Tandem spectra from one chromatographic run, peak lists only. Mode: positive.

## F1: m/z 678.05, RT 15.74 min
- LARGE (>40%): 659.2139	498.0364	660.3669	564.2616
- MEDIUM (10-40%): 499.0614	580.2399	616.7920	515.0568	451.2408	354.3918	515.6844	633.3605	647.1363	454.8174

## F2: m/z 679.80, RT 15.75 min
- LARGE (>40%): 662.4125	661.3740
- MEDIUM (10-40%): 626.4307	453.1590	565.7103	339.9614	566.5221	665.7834	663.4382	540.4061	564.3411	541.6364	643.4536	354.0102

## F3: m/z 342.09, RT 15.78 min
- LARGE (>40%): 323.1266	324.2073	322.1812	327.2825
- MEDIUM (10-40%): 334.0088	305.3244	237.2908	221.0986	205.1991	314.1357	316.2327	222.2657	328.3670	270.3028

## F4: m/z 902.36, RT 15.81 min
- LARGE (>40%): 729.3952	883.4695	869.6649	884.8223	569.3068	797.2429
- MEDIUM (10-40%): 712.3314	858.1721	630.4974	813.9304	788.7435	625.4431	409.7012	880.2473

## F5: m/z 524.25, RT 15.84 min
- LARGE (>40%): 320.1248	434.0064	506.3067	292.0251	302.1149	223.1460	452.3978
- MEDIUM (10-40%): 197.9899	312.0733
- SMALL (<10%): 167.1411	300.2031	338.3544	169.9896	274.2089

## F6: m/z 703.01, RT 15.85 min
- LARGE (>40%): 362.2176	363.2092
- MEDIUM (10-40%): 344.2720	345.3198

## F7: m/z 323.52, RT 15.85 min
- LARGE (>40%): 115.9492	117.0536
- MEDIUM (10-40%): 277.3137	190.1689	208.1169	180.1021	113.9725
- SMALL (<10%): 207.1328	189.0965	179.1195	115.1297	134.0225	118.9921	120.0059

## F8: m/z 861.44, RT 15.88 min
- LARGE (>40%): 667.2909	497.1566	281.1808
- MEDIUM (10-40%): 649.5526	842.4930	668.3127	536.2880
- SMALL (<10%): 843.1807	370.0820	584.4896	784.6730	716.3381	828.2313	650.5480

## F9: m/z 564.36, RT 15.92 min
- LARGE (>40%): 546.2984
- MEDIUM (10-40%): 492.2974	380.2496	547.3932
- SMALL (<10%): 528.3794	474.3196	308.1648	324.1253

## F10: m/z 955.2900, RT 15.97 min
- LARGE (>40%): 775.4371	868.5632	896.4949	937.6635
- MEDIUM (10-40%): 580.3783	793.4016	869.5604	776.4728	666.4114	814.4458	667.4287	897.5740	766.3737	581.5049

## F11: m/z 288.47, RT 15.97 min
- LARGE (>40%): 116.9540	173.0059	131.0007
- SMALL (<10%): 88.0525	184.1714	218.0351	115.0853	175.1747

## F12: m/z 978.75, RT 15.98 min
- LARGE (>40%): 959.5508	960.6311	949.5743	892.5267	950.6108	891.5037
- MEDIUM (10-40%): 846.5612	808.5521	824.5977	850.5634	876.5730	893.5420	961.5759	847.5546

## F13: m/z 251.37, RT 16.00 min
- LARGE (>40%): 233.0319	122.9874	205.2184	149.0930	135.0624	167.1820	214.9353
- MEDIUM (10-40%): 203.1909	235.9901	153.0789	139.0396	234.1039	133.1039	152.0020

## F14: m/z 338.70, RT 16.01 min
- LARGE (>40%): 320.0414	291.9861	116.0045
- MEDIUM (10-40%): 198.1182	167.0896	223.2213	169.9921
- SMALL (<10%): 197.1962	240.1915	321.2378	113.8642	216.0825	179.0477

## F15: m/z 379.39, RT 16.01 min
- LARGE (>40%): 361.1636	308.1898
- MEDIUM (10-40%): 237.1295	346.0678	347.1385	320.9783	304.2112	369.9671	358.7019	281.0301	343.0338	241.1679	310.3498	312.1585

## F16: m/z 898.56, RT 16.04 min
- LARGE (>40%): 567.2631	737.2374
- MEDIUM (10-40%): 281.1817	743.2888
- SMALL (<10%): 880.7422	500.3783	282.1806	439.9872	881.6188	879.2860	467.4766	609.6859	830.9606	783.4821

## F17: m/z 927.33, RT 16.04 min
- LARGE (>40%): 909.6790	595.1937
- MEDIUM (10-40%): 765.3156	771.3335	800.2792	899.2841	596.3948
- SMALL (<10%): 766.4313	491.3083	894.5194	828.2806	644.3339	587.2742	814.3202

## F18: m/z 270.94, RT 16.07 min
- LARGE (>40%): 243.2235	252.8496	226.8194	211.0477
- MEDIUM (10-40%): 199.1074	215.0649	163.1902	213.2182	232.9518	169.1760	200.2117	234.8844	145.1576	171.0787

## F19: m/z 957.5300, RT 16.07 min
- LARGE (>40%): 938.5514	815.4240
- MEDIUM (10-40%): 939.5917	814.5597	593.2314	497.2054	816.4653
- SMALL (<10%): 498.2277	912.3949	592.2498	668.2896	650.4952	281.2122	829.1814

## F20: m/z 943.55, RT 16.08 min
- LARGE (>40%): 925.5494	924.5627	915.5579
- MEDIUM (10-40%): 914.4362	857.6045	858.5890	786.4926	916.6456	774.5162	926.5701	816.4968	790.6229	785.8271	812.5906

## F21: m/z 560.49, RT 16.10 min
- LARGE (>40%): 488.3147
- MEDIUM (10-40%): 542.2847	324.1377	489.3211
- SMALL (<10%): 543.4104	325.2031	302.3101	386.0504	374.3479	470.3666

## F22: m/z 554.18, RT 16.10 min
- LARGE (>40%): 544.8551	462.1690	520.0709	536.4551	402.0836
- MEDIUM (10-40%): 520.8652	448.8167	494.4778	463.0810	384.1101	535.4205	482.1052	518.3520	225.2682

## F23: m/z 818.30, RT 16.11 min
- LARGE (>40%): 566.2259
- MEDIUM (10-40%): 453.2216	800.5095
- SMALL (<10%): 799.2787	749.6615	704.3223	655.6865	551.3681	649.5120	545.4012	376.9652	529.3545	675.4181	543.5057

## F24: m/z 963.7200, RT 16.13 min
- LARGE (>40%): 593.5065	935.5994	945.5680	679.5591	735.5892	649.5200	877.5923	836.5798
- MEDIUM (10-40%): 946.6512	936.5934	878.5665	820.5035	810.5686	680.5529

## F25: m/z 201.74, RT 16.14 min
- LARGE (>40%): 173.1478	183.0440	159.1613	107.9748
- MEDIUM (10-40%): 184.1773	197.9682	110.9639	80.9227	174.1863	105.0556	198.9030
- SMALL (<10%): 109.1101	154.9962	93.9603

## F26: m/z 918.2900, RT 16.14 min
- LARGE (>40%): 900.3007	583.3078	565.4377	726.5731	564.3676
- MEDIUM (10-40%): 582.3644	899.5094	743.6489	744.5279	579.2873	578.2414	630.7253	361.3301
- SMALL (<10%): 727.6851

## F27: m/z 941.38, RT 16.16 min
- LARGE (>40%): 923.5267	913.3969	785.3569
- MEDIUM (10-40%): 505.2343	842.3113	658.2793	824.5293	814.2845
- SMALL (<10%): 729.3732	601.2976	784.7537	281.2028	374.0875	780.2958

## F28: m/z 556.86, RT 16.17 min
- LARGE (>40%): 538.1198
- MEDIUM (10-40%): 539.2612	528.6225
- SMALL (<10%): 416.3595	324.3336	468.8436	547.1021	493.1899	535.7229	520.4845	506.8705	467.1133	452.3713	542.2585

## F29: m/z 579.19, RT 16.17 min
- LARGE (>40%): 353.2808	561.2158
- MEDIUM (10-40%): 341.1293
- SMALL (<10%): 560.5876	324.1873	248.9459	506.2283

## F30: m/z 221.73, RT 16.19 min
- LARGE (>40%): 137.1236	206.2371	203.1079	166.1132	204.1542	193.1120	93.0688
- MEDIUM (10-40%): 109.0395	147.1218	161.0146	175.2035	78.9991	122.9531	151.0775

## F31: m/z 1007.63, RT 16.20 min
- LARGE (>40%): 961.5697	710.4956	767.5397	989.6692	962.6479
- MEDIUM (10-40%): 901.6056	711.5425	850.5796	768.6568	894.6008	990.7828	949.6232	709.7551	950.6049

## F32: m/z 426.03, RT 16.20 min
- LARGE (>40%): 408.1869
- MEDIUM (10-40%): 390.2320	379.0449	412.4047	384.2250	407.4539	380.1082	394.3382
- SMALL (<10%): 422.9932	334.1177	235.0112	325.2714	399.2773	365.2487

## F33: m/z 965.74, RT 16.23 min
- LARGE (>40%): 594.4798	680.5406	593.5321
- MEDIUM (10-40%): 679.5869	595.4708	681.5078	617.4489	794.5763	527.4973	821.5480	526.5309	610.4922	662.5508	811.6018

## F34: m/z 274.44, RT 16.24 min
- LARGE (>40%): 256.2155
- MEDIUM (10-40%): 84.9550	83.0186	238.2445
- SMALL (<10%): 96.9767	204.1100	200.2311	257.2692	217.9621	196.0407	195.1127	159.9176

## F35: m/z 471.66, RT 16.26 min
- LARGE (>40%): 392.9292	407.8471	454.4501	389.6746	134.1142	435.2045	414.3396	175.0600	453.6894	239.2159
- MEDIUM (10-40%): 424.4485	359.0423	396.8140	390.8065

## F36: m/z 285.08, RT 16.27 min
- LARGE (>40%): 88.1012
- MEDIUM (10-40%): 267.2195	102.0194	257.3162	223.2120	84.9003
- SMALL (<10%): 238.8342	124.9939	263.2717	145.1759	236.0636	154.9074	224.0791	128.0438

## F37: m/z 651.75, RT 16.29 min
- LARGE (>40%): 361.4116
- MEDIUM (10-40%): 633.4128	565.1931	634.4091
- SMALL (<10%): 619.3104	526.5801	575.2944	615.2014	527.5612	624.4770	592.2338	413.3571	536.8442	331.2529

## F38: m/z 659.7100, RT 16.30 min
- LARGE (>40%): 361.2966	362.3083
- MEDIUM (10-40%): 641.2450
- SMALL (<10%): 628.4355	642.3537	363.4368	601.5941	382.3250	587.2902	531.5226	627.5286	622.9994	381.2859	449.5228

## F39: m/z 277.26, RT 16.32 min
- LARGE (>40%): 149.0452	135.0248	259.2237	163.1129	120.9912	241.2189
- MEDIUM (10-40%): 221.1287	195.0867	107.0523	161.0459	235.2231	92.9281	177.1445	181.0373

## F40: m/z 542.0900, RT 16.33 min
- LARGE (>40%): 524.4365	523.8130
- MEDIUM (10-40%): 302.2032	506.1063	386.1819
- SMALL (<10%): 184.0625	506.7087	413.2234	451.2265	461.2894	310.0900	411.2978	450.2562	426.8822

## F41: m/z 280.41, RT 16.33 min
- LARGE (>40%): 263.1923	245.1963
- SMALL (<10%): 184.1052	170.1770	164.9797	148.9726	163.0879	156.1776	135.1207	179.1228	210.1372	137.1312	128.0118	151.1047

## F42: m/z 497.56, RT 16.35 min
- LARGE (>40%): 488.5478	431.7180
- MEDIUM (10-40%): 434.0144	389.4079	483.4948	244.1257	376.3905	462.4803
- SMALL (<10%): 312.2189	489.4039	421.0570	448.0755	439.1179	454.2999

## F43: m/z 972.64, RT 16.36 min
- LARGE (>40%): 954.5813
- MEDIUM (10-40%): 953.5803	858.8488	841.4373	669.2741	656.4379	913.7589	413.3156	844.6147	783.3949	840.5182	481.1951	705.1036	500.5391

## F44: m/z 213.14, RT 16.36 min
- LARGE (>40%): 180.9160	195.0994	162.9776
- SMALL (<10%): 177.1081	171.0469	145.0986	157.1236	135.1329	167.0556	168.1175

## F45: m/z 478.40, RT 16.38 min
- LARGE (>40%): 407.6660	414.7814
- MEDIUM (10-40%): 327.2391	307.0789	446.6884	453.8469	227.0803	464.3254	334.3731	372.3579
- SMALL (<10%): 335.3411	469.4865	301.6747	437.1457

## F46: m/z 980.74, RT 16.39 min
- LARGE (>40%): 951.6370	961.5486	893.6173	852.5555
- MEDIUM (10-40%): 952.5742	878.5997	851.7825	880.5530	608.4878	826.5740	907.6226	894.6022	962.5565	609.4713

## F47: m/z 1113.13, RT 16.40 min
- LARGE (>40%): 1068.4668	1069.6073
- MEDIUM (10-40%): 1094.7893	1094.1725	1070.6855	998.3103	977.7219	1072.9257	1095.6273	999.4473	1081.5627	586.2593	1050.4976
- SMALL (<10%): 447.3860

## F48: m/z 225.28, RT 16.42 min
- LARGE (>40%): 207.0673	189.1829
- MEDIUM (10-40%): 208.0124	95.0625	72.0805
- SMALL (<10%): 169.0197	150.9792	126.9992	137.0646	81.0740	182.9198	165.0354	155.0423	197.1630

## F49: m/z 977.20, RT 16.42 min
- LARGE (>40%): 949.6000	850.5342	959.5667	607.4659	891.5314
- MEDIUM (10-40%): 905.4772	876.5531	824.5366	838.6410	735.5230	950.6548	846.5336	761.4153	907.5437

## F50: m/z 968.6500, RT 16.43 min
- LARGE (>40%): 882.5334	910.5715
- MEDIUM (10-40%): 883.6337	780.4722	911.6340	807.5278
- SMALL (<10%): 580.3470	666.4095	684.3788	665.2427	892.4301	781.6147	808.5411	634.5250

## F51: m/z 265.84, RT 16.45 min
- LARGE (>40%): 248.2547	210.1320	207.1682
- MEDIUM (10-40%): 224.0828	166.0916	252.7793	168.0995
- SMALL (<10%): 236.8851	150.0546	113.9148	192.0776	171.2092	176.8167	97.0271

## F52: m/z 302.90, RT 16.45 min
- LARGE (>40%): 285.2722	284.1987	266.3182
- MEDIUM (10-40%): 267.2454	161.0887	257.1328	217.2009	132.8724	120.9562	256.0659	202.2525	188.9017	200.1851	175.0362

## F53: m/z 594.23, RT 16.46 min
- LARGE (>40%): 379.0378	576.1592	560.3643
- MEDIUM (10-40%): 281.1124
- SMALL (<10%): 322.1850	534.2128	464.2917	559.3264	324.1197	396.3143	526.4341	531.3288	380.2529	504.2156

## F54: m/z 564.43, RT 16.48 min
- LARGE (>40%): 492.2782	380.1880
- MEDIUM (10-40%): 493.3535	308.1881	546.3644
- SMALL (<10%): 381.2560	324.1795	378.2828

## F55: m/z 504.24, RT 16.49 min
- LARGE (>40%): 496.1185	495.2599	384.3743	216.1317
- MEDIUM (10-40%): 437.9810	467.8786	383.4028	389.8351	425.0099	396.4135	319.3854	476.3399	490.3384	447.4495

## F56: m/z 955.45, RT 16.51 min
- LARGE (>40%): 937.5172
- MEDIUM (10-40%): 578.2602	828.2910	911.3037	653.2949
- SMALL (<10%): 842.2434	739.2136	635.5955	483.2565	814.3333	880.2310	658.4507

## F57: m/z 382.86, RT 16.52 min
- LARGE (>40%): 191.0576	364.3040	351.1025	365.2863
- MEDIUM (10-40%): 323.2434	314.8851	173.0624	117.0424	282.3063	361.9998	348.2681	221.1672	232.0898	350.3550

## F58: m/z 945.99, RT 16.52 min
- LARGE (>40%): 927.4828	859.6166	928.5300
- MEDIUM (10-40%): 831.4021	917.4288	717.4308	631.3815	630.4704	657.7804	802.2621	702.8413	832.3842	885.1686	872.0438

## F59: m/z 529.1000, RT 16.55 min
- LARGE (>40%): 511.3503	287.1179	510.4444	367.0615	512.2634
- MEDIUM (10-40%): 440.3055	454.5517	493.0403	305.9720	310.3522	513.3318	501.4153	497.2071	338.3654

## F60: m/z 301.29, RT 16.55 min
- LARGE (>40%): 283.1578	265.2495	255.1801
- MEDIUM (10-40%): 237.2206	241.1555	173.1690	187.0898	199.1689	159.1280	227.2057	259.2134	223.0902
- SMALL (<10%): 201.0637	145.1601

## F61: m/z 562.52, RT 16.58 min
- LARGE (>40%): 490.3078	380.2313
- MEDIUM (10-40%): 544.2948	491.2771	308.1447
- SMALL (<10%): 472.2740	381.2609	545.2383	324.2401	376.2951	309.2728

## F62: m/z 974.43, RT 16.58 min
- LARGE (>40%): 955.6853
- MEDIUM (10-40%): 785.4553	956.5239	909.4176	846.6071	644.2421	945.9044	613.3419	548.1232	574.7981	913.1488	784.7754	583.3798	453.2712

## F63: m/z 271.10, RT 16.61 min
- LARGE (>40%): 253.2146
- MEDIUM (10-40%): 239.2484	213.2242	235.1554	195.2399	229.2167
- SMALL (<10%): 209.0797	215.1847	263.0398	187.2163	160.9758	225.0749	142.9808	262.3127

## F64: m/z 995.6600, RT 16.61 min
- LARGE (>40%): 963.6012	964.6213
- MEDIUM (10-40%): 623.3997	709.4951	677.4418	976.5443
- SMALL (<10%): 937.5972	618.4488	624.4003	966.5865	977.5518	591.4769	710.5121	639.4167

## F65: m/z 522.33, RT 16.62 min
- LARGE (>40%): 290.0295	317.9225	432.0114	193.1512
- MEDIUM (10-40%): 503.7425
- SMALL (<10%): 302.3062	505.5837	504.4668	511.7571	494.3935	495.5211	406.4091	492.2605	288.2180

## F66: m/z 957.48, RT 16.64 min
- LARGE (>40%): 938.5841
- MEDIUM (10-40%): 939.5886	654.3488	579.2231	912.4495	578.1943
- SMALL (<10%): 829.3888	636.5034	484.1781	815.3462	929.6012	843.4626	913.4021	483.2224

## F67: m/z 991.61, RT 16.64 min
- LARGE (>40%): 905.5372	963.5494	973.6520	860.5563	838.5442	850.5087	906.6476	607.4379	964.6615
- MEDIUM (10-40%): 864.5470	974.6110	921.5992	859.5515	839.5795

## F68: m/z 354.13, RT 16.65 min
- LARGE (>40%): 336.2487	174.8069	102.8687
- MEDIUM (10-40%): 293.1995	184.0085	334.6940	345.3322	243.9246	332.8592	298.3548
- SMALL (<10%): 215.2073	265.8174	158.1750	171.0658

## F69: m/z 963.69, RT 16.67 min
- LARGE (>40%): 935.5668	593.4949	945.6006	877.4534	735.4595	663.5157	836.4889	679.4973	946.6984
- MEDIUM (10-40%): 936.6877	878.5781	649.4728	749.5853	810.5814

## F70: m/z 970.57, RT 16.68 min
- LARGE (>40%): 951.5485
- MEDIUM (10-40%): 952.6405	883.6233	842.3290	667.1754	856.4761	911.5654	592.1450
- SMALL (<10%): 672.2108	649.5292	912.5323	799.4240	884.6774	677.5507

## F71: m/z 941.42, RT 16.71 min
- LARGE (>40%): 923.4899
- MEDIUM (10-40%): 828.3834	771.3037	810.4442	814.4297
- SMALL (<10%): 649.4335	667.2463	675.4602	497.2808	491.1768	505.3260	644.2651	281.2741	568.4208

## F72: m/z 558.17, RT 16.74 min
- LARGE (>40%): 524.2354	540.0975
- MEDIUM (10-40%): 412.2755
- SMALL (<10%): 522.2158	486.2687	302.2818	424.2506	442.2595	506.3409

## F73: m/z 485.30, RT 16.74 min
- LARGE (>40%): 388.1818	404.6657	458.4120	471.2317	476.1660	227.0772	441.7978	429.0323
- MEDIUM (10-40%): 400.2633	453.3098	448.7179	428.1896	303.0507	391.1547

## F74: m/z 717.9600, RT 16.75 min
- LARGE (>40%): 556.5427	700.4735	699.1968
- MEDIUM (10-40%): 658.1779	657.4211	699.8389	549.4191	582.1538	398.6859	679.7871	535.9548	685.8799	376.2789	525.3452

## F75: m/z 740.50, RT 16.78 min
- LARGE (>40%): 626.3893
- MEDIUM (10-40%): 627.4595	608.4116
- SMALL (<10%): 609.4127	494.3559	512.3423

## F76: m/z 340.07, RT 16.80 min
- LARGE (>40%): 235.1589	312.2293	322.3943
- MEDIUM (10-40%): 283.1833	249.9601	268.2437	304.1519	311.0214	321.7886	297.1010	236.1055	284.3070	226.1566	269.2514

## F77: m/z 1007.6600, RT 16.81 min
- LARGE (>40%): 989.5831	990.7296
- MEDIUM (10-40%): 977.6377
- SMALL (<10%): 979.6621	978.6326	922.2716	920.6543	961.7158	921.4923	854.5364	890.5327	891.4105	963.6083	670.5212

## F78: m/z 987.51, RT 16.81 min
- LARGE (>40%): 968.5535	754.4966	873.3013
- MEDIUM (10-40%): 753.5186	666.6023	883.2927	641.5885	816.5256	959.6207	902.4126	665.5898	553.1438	960.4543	755.6808

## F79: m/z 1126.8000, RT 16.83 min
- LARGE (>40%): 1082.5730	1012.4109	1081.6149
- MEDIUM (10-40%): 1109.4801	1108.5145	781.2672	1083.5139	980.2111	1094.5824	1106.2509	1013.5095	653.5122	925.8392	1098.1920

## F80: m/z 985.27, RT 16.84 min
- LARGE (>40%): 640.3881	956.5228	753.4225	872.5320	967.6179
- MEDIUM (10-40%): 966.3148	665.5542	711.3080	826.7235	858.4569	768.3499	538.4398	957.5232	824.3274

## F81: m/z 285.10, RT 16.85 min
- LARGE (>40%): 87.9891	267.1905
- MEDIUM (10-40%): 223.0327	270.9832	101.9730	215.2484	257.2126
- SMALL (<10%): 229.1884	88.9769	276.2480	225.2540	239.0559	161.0547	270.2605

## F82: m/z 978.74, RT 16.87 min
- LARGE (>40%): 949.5514	891.5269	850.5197	959.5144	950.6027	607.4059	960.5815	851.5161	824.5573	892.5853
- MEDIUM (10-40%): 876.5610	846.5721	905.5388	907.6383

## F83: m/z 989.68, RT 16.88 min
- LARGE (>40%): 945.5963	504.5519
- MEDIUM (10-40%): 971.5182	876.3816	807.2766	846.3761	865.3309	919.8475	903.8798	606.5203	836.2838	961.3672	679.7998	930.8307

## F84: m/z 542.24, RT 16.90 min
- LARGE (>40%): 524.2515
- MEDIUM (10-40%): 506.1985	523.4900
- SMALL (<10%): 301.9489	410.4258	381.3304	386.1624	269.0617	483.4327	413.2562	451.3526	497.1731	431.3128	181.9971

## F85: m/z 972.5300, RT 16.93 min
- LARGE (>40%): 954.5673	953.5651
- MEDIUM (10-40%): 594.2453	593.2191	669.4062	928.5084
- SMALL (<10%): 651.5393	668.3531	650.2904	845.3131	844.3267	927.4928	840.6451	858.3658

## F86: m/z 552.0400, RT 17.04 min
- LARGE (>40%): 462.1912
- MEDIUM (10-40%): 244.1817	533.4558
- SMALL (<10%): 530.1509	479.7209	444.0081	412.1318	237.0373	307.3000	439.2676	425.2842	495.6544	483.0131	534.6246

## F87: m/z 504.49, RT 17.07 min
- LARGE (>40%): 495.5623	438.7058	439.3899
- MEDIUM (10-40%): 428.0045	490.2415	469.4156	425.0905	396.3558	390.1382	496.5102
- SMALL (<10%): 433.1600	430.1715	490.8945	433.8617

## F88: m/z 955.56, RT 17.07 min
- LARGE (>40%): 321.3642	937.6807	483.2013	320.1741	841.5823	710.2013	709.4396	482.0778	553.5004	840.4412
- MEDIUM (10-40%): 322.3929	852.9606	481.1372	484.2335

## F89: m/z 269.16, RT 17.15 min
- LARGE (>40%): 251.0548
- MEDIUM (10-40%): 237.1921	241.1799	205.1061	233.0916	223.1382	227.1490
- SMALL (<10%): 149.0358	190.9404	219.1294	250.2203	154.8202	163.1975	199.0887

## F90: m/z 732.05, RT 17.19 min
- LARGE (>40%): 606.4289	713.3850	385.3571	618.7172	608.4341
- MEDIUM (10-40%): 714.6271	687.9033	588.5699	715.6771	446.5446	607.3799	619.4540	580.6309	461.8112

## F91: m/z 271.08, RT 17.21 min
- LARGE (>40%): 146.1005	239.0422	253.2856
- MEDIUM (10-40%): 235.2233	189.0473	192.9834	229.7386	214.1714	211.1765	113.0431	179.0593	243.2764
- SMALL (<10%): 85.8749	147.0185

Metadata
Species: Okeania plumata
MS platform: LTQ Advantage Max spectrometer
Study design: Cyanobacterial samples of Okeania plumata analysed by LC-MS/MS for molecular networking on GNPS. The runs appear to be separate collections or isolates with no designed treatment comparison.
Sample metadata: material: cyanobacteria; method: LTQ Advantage Max
Study: Cyanobacteria, Okeania plumata
Accession: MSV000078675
